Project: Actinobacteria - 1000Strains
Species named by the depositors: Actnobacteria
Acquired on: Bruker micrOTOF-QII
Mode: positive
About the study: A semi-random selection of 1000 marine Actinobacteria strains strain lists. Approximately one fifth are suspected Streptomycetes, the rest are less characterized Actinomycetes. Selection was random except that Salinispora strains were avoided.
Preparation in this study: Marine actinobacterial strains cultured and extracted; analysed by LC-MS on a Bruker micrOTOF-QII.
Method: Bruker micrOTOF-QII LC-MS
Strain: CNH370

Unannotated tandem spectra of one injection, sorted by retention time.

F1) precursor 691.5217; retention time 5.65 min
195.075 100%, 226.947 19%, 264.196 15%, 321.216 12%, 407.247 11%, 408.261 38%, 409.267 48%, 410.269 12%

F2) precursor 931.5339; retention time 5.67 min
226.952 34%, 869.493 19%, 895.479 35%, 913.492 100%, 914.497 53%

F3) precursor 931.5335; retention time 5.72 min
226.954 15%, 825.426 14%, 869.500 11%, 887.509 11%, 895.488 11%, 896.482 10%, 913.492 100%, 914.495 46%,
915.500 19%, 927.553 17%

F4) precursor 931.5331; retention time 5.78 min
226.952 12%, 825.438 10%, 869.510 16%, 870.498 12%, 895.488 18%, 896.484 11%, 913.494 100%, 914.499 65%,
915.501 18%, 927.550 10%

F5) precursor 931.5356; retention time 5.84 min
825.445 8%, 843.453 7%, 869.505 14%, 870.510 7%, 887.516 10%, 895.482 18%, 896.487 8%, 913.495 100%,
914.498 58%, 915.501 15%

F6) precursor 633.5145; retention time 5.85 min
195.075 68%, 226.953 100%, 350.256 64%, 351.265 48%, 362.934 21%

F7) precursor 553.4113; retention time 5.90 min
263.201 4%, 313.185 100%, 314.186 15%, 315.182 4%

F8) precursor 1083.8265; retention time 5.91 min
313.183 34%, 314.187 5%, 553.391 100%, 554.395 26%, 555.393 7%

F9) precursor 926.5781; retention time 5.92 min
226.955 9%, 313.179 10%, 554.392 9%, 851.483 10%, 895.488 12%, 913.495 100%, 914.497 18%, 922.996 9%

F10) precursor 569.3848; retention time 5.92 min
158.964 4%, 226.952 10%, 253.228 8%, 569.385 100%

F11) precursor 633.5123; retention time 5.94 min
158.958 20%, 195.076 36%, 226.951 100%, 294.939 16%, 350.254 19%, 351.261 38%, 569.389 38%, 630.444 39%,
631.451 31%

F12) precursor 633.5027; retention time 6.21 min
158.962 13%, 226.952 76%, 341.286 36%, 362.929 20%, 391.262 18%, 411.323 28%, 412.331 13%, 433.304 100%,
434.305 30%, 631.473 12%

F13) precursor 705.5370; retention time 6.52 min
226.952 48%, 227.204 16%, 305.221 31%, 313.251 40%, 314.253 14%, 335.232 88%, 336.237 24%, 362.929 18%,
617.462 100%, 618.469 32%

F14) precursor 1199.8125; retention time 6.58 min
730.292 22%, 921.582 26%, 1197.755 100%

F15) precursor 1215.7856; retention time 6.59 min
1215.742 100%

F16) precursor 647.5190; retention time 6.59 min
227.201 23%, 355.295 40%, 425.335 41%, 447.319 100%, 448.322 49%

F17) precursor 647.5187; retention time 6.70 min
309.164 18%, 355.148 17%, 425.162 22%, 447.129 100%, 448.133 25%

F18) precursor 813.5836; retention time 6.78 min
226.951 100%

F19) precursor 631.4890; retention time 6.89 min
155.079 5%, 226.954 5%, 227.201 29%, 321.255 100%, 322.259 19%, 343.239 7%, 521.429 7%, 543.413 93%,
544.413 36%, 545.420 7%

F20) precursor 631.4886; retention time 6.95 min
155.078 7%, 226.951 9%, 227.201 27%, 321.255 94%, 322.255 18%, 343.237 6%, 521.430 11%, 543.412 100%,
544.416 41%, 545.416 9%

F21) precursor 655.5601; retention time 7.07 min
182.189 3%, 183.194 3%, 227.203 23%, 255.245 88%, 256.249 22%, 313.251 100%, 314.253 21%, 401.303 13%,
402.303 5%, 413.304 6%

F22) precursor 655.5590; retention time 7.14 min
182.192 5%, 227.202 29%, 228.203 5%, 255.246 99%, 256.246 27%, 313.250 100%, 314.253 23%, 401.305 16%,
402.313 5%, 413.301 13%

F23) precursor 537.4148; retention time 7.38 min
369.209 100%

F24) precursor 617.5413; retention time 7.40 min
240.960 56%, 577.335 100%

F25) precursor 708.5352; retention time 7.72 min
383.140 14%, 439.206 48%, 495.270 100%, 496.269 37%, 551.327 46%, 552.331 18%, 607.393 70%, 608.395 30%,
663.454 75%, 664.461 34%

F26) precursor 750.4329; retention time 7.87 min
653.308 3%, 693.348 11%, 694.349 4%, 695.348 5%, 709.379 100%, 710.379 42%, 711.377 55%, 712.386 10%

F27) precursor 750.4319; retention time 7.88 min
653.319 3%, 693.344 9%, 694.354 6%, 695.348 5%, 709.379 100%, 710.383 46%, 711.378 53%, 712.381 13%

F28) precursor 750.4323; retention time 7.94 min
653.025 2%, 655.021 2%, 693.052 12%, 694.060 5%, 695.045 6%, 696.055 2%, 709.075 100%, 710.076 54%,
711.073 65%, 712.070 15%
